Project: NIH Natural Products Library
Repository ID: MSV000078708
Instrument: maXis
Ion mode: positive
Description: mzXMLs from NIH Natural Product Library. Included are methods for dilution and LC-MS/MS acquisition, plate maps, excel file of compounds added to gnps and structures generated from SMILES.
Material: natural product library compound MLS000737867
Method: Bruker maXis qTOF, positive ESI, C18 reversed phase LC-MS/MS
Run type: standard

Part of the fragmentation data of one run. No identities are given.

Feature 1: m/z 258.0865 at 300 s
{"peaks": [[121.9927, 0.40], [130.0304, 0.42], [133.0159, 0.44], [135.0066, 0.42], [142.0311, 0.35], [144.9996, 0.40], [149.0928, 0.41], [159.1654, 0.38], [169.9978, 0.45], [171.0376, 0.39], [174.0609, 0.38], [176.0214, 0.40], [178.0090, 0.51], [192.0632, 1.00], [194.0290, 0.52], [201.0120, 0.35], [209.9961, 0.37], [218.9380, 0.36], [224.0773, 0.43], [224.8078, 0.39], [227.0065, 0.39], [227.0148, 0.38], [230.9791, 0.37], [231.9966, 0.62], [233.0133, 0.38], [246.0137, 0.36], [247.0121, 0.62], [249.9988, 0.42], [252.0029, 0.40]]}

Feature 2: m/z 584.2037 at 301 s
{"peaks": [[102.0710, 0.43], [128.9569, 0.26], [140.9657, 0.27], [162.0589, 0.32], [180.9698, 0.17], [184.8080, 0.11], [191.1000, 0.58], [205.8977, 0.11], [249.9251, 0.11], [270.0558, 0.35], [329.1482, 0.35], [336.0008, 0.23], [353.7594, 0.47], [355.0833, 0.44], [364.0984, 0.29], [366.1939, 0.27], [396.1276, 0.27], [396.6507, 0.64], [399.1349, 1.00], [399.8997, 0.14], [400.0391, 0.37], [405.1159, 0.41], [405.1667, 0.45], [405.7037, 0.40], [406.1281, 0.34], [430.1423, 0.24], [443.1049, 0.32], [446.7700, 0.24], [497.0929, 0.31], [503.2533, 0.26], [573.1595, 0.09]]}

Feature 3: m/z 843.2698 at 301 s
{"peaks": [[117.0665, 0.11], [173.0842, 0.16], [236.8907, 0.13], [248.0941, 0.14], [250.0604, 0.14], [257.1090, 0.09], [265.8855, 0.21], [311.9141, 0.15], [333.9245, 0.13], [349.2444, 0.13], [375.1797, 0.11], [396.0048, 0.09], [399.1393, 1.00], [399.2021, 0.09], [400.1378, 0.26], [400.4930, 0.09], [401.1411, 0.16], [415.7959, 0.11], [418.1449, 0.10], [442.8033, 0.11], [466.1463, 0.13], [482.8282, 0.13], [492.0647, 0.12], [499.7767, 0.10], [531.1418, 0.13], [536.0519, 0.18], [541.9016, 0.13], [553.8180, 0.16], [554.9333, 0.09], [582.7529, 0.14], [617.0483, 0.13], [699.9550, 0.11], [710.6797, 0.10], [711.3007, 0.10], [735.1664, 0.14], [772.2592, 0.10]]}

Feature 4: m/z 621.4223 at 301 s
{"peaks": [[173.1313, 0.03], [216.9282, 0.06], [246.0979, 0.03], [250.1421, 0.04], [278.9090, 0.03], [294.0910, 0.04], [298.1839, 0.04], [310.2675, 0.04], [335.8547, 0.06], [343.6688, 0.06], [365.3221, 0.04], [392.9450, 0.02], [399.1378, 0.11], [400.1379, 0.08], [401.1423, 0.04], [402.1474, 0.06], [404.8581, 0.04], [453.0642, 0.03], [463.0058, 0.02], [475.9298, 0.02], [487.0662, 0.03], [499.6874, 0.03], [506.8178, 0.04], [527.2635, 0.05], [537.1397, 0.03], [541.8875, 0.02], [546.2094, 0.03], [548.0856, 0.03], [574.3987, 0.05], [576.9726, 0.05], [577.8095, 0.03], [584.7722, 0.07], [616.5981, 0.03], [618.9974, 0.02], [619.9039, 0.05], [621.4202, 1.00]]}

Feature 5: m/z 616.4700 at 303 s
{"peaks": [[191.1277, 0.53], [196.9496, 0.45], [208.8815, 0.58], [211.0792, 0.55], [248.9508, 0.29], [256.9911, 0.53], [270.9857, 0.85], [310.8115, 0.40], [329.2097, 0.65], [344.8989, 0.47], [378.7815, 0.64], [399.1333, 0.75], [402.3115, 0.62], [405.8849, 0.62], [412.8145, 0.62], [421.1215, 0.33], [432.7346, 0.44], [446.0638, 0.89], [470.7903, 0.84], [479.1880, 0.51], [479.4146, 0.53], [486.9394, 0.73], [541.4480, 1.00], [551.9370, 0.84], [553.1160, 0.55], [558.8460, 0.64], [581.1495, 0.25]]}

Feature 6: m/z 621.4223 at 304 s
{"peaks": [[154.1635, 0.01], [216.9256, 0.01], [255.1566, 0.01], [262.0217, 0.01], [263.1634, 0.02], [278.8761, 0.02], [299.9500, 0.02], [309.1051, 0.01], [320.9778, 0.01], [327.1043, 0.01], [344.1270, 0.01], [364.8510, 0.01], [368.9302, 0.02], [371.2274, 0.01], [375.1839, 0.01], [396.8135, 0.01], [432.2463, 0.02], [456.4815, 0.02], [459.8812, 0.02], [492.5906, 0.02], [499.9062, 0.01], [522.8269, 0.01], [545.7823, 0.01], [557.9808, 0.01], [579.3710, 0.02], [580.6221, 0.02], [581.4713, 0.02], [588.3979, 0.01], [590.9353, 0.01], [592.3925, 0.01], [608.7365, 0.01], [613.1887, 0.01], [616.6929, 0.01], [619.3102, 0.02], [619.4604, 0.01], [621.4205, 1.00]]}

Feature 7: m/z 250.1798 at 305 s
{"peaks": [[122.0654, 0.26], [134.9443, 0.29], [150.0617, 0.34], [165.0699, 0.36], [178.0517, 0.43], [196.0619, 1.00], [204.1054, 0.39], [206.0664, 0.18], [208.9333, 0.33], [213.0647, 0.37], [234.1298, 0.33]]}

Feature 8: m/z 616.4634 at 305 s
{"peaks": [[107.9670, 0.88], [132.9839, 0.83], [133.0941, 0.94], [135.0067, 1.00], [243.1069, 0.67], [256.0922, 0.94], [274.9844, 0.65], [298.9202, 0.77], [309.6967, 0.27], [328.8308, 0.83], [339.1790, 0.69], [345.1393, 0.46], [354.0518, 0.48], [373.0666, 0.69], [374.9333, 0.44], [403.8661, 0.73], [409.1992, 0.79], [415.8612, 0.65], [419.0208, 0.71], [449.6947, 0.67], [499.6615, 0.58], [532.8867, 0.23], [539.1535, 0.73], [570.9655, 0.67], [613.3267, 0.60], [614.3080, 0.50]]}

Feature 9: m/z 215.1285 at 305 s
{"peaks": [[109.0680, 0.33], [128.0544, 0.29], [131.9233, 0.38], [144.0712, 1.00], [155.0691, 0.36], [169.0833, 0.54], [171.0895, 0.28], [183.0912, 0.35], [185.0110, 0.31], [185.0977, 0.54], [199.0781, 0.61]]}

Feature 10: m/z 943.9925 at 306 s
{"peaks": [[174.1989, 0.37], [242.1704, 0.31], [313.0294, 0.43], [321.1345, 0.38], [410.8553, 0.27], [453.1111, 0.27], [478.8306, 0.37], [492.6654, 0.23], [495.1069, 0.26], [519.1514, 0.27], [522.1668, 0.35], [537.3984, 0.24], [538.4093, 0.32], [552.1332, 0.19], [560.8802, 0.38], [603.0483, 0.10], [611.1545, 0.33], [615.7734, 0.21], [651.2013, 0.33], [668.6613, 0.31], [679.7826, 0.26], [684.5442, 0.21], [724.7936, 0.35], [773.7036, 0.21], [782.9485, 0.18], [789.7127, 0.12], [826.7090, 0.13], [829.5613, 0.16], [830.6222, 0.28], [841.9202, 0.26], [881.3287, 0.25], [926.6179, 0.39], [941.4778, 0.21], [944.0005, 1.00]]}

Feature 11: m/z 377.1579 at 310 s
{"peaks": [[111.0054, 0.23], [132.0490, 0.22], [143.0743, 0.23], [145.8228, 0.19], [147.0825, 0.30], [149.0028, 0.18], [155.0022, 0.23], [167.9823, 0.26], [173.1051, 0.30], [179.0445, 0.27], [179.8283, 0.20], [186.1144, 0.12], [188.1333, 1.00], [188.9080, 0.12], [189.1369, 0.23], [199.1173, 0.20], [204.0625, 0.24], [206.0226, 0.22], [208.0422, 0.22], [218.0636, 0.50], [243.1035, 0.39], [250.0615, 0.68], [307.9686, 0.19], [327.8170, 0.16], [334.9181, 0.18], [344.1450, 0.16], [375.2576, 0.21], [375.2953, 0.07]]}

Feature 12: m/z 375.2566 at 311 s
{"peaks": [[132.0465, 0.19], [135.0064, 0.20], [137.1214, 0.17], [143.1194, 0.20], [145.0785, 0.27], [148.9517, 0.21], [150.1223, 0.23], [160.0881, 0.20], [161.0187, 0.17], [161.1147, 0.18], [163.1268, 0.24], [169.0906, 0.18], [173.1088, 0.24], [178.0364, 0.27], [186.0056, 0.17], [187.1210, 1.00], [188.1300, 0.96], [189.1380, 0.48], [191.8406, 0.33], [192.0100, 0.18], [198.8953, 0.23], [200.1463, 0.24], [204.0225, 0.23], [206.0276, 0.25], [214.9888, 0.24], [222.0556, 0.19], [233.8461, 0.27], [246.1601, 0.21], [250.0549, 0.49], [250.9169, 0.20], [264.1873, 0.18], [285.0818, 0.19], [311.7168, 0.22], [319.3781, 0.22], [324.0403, 0.20], [375.2584, 0.99]]}
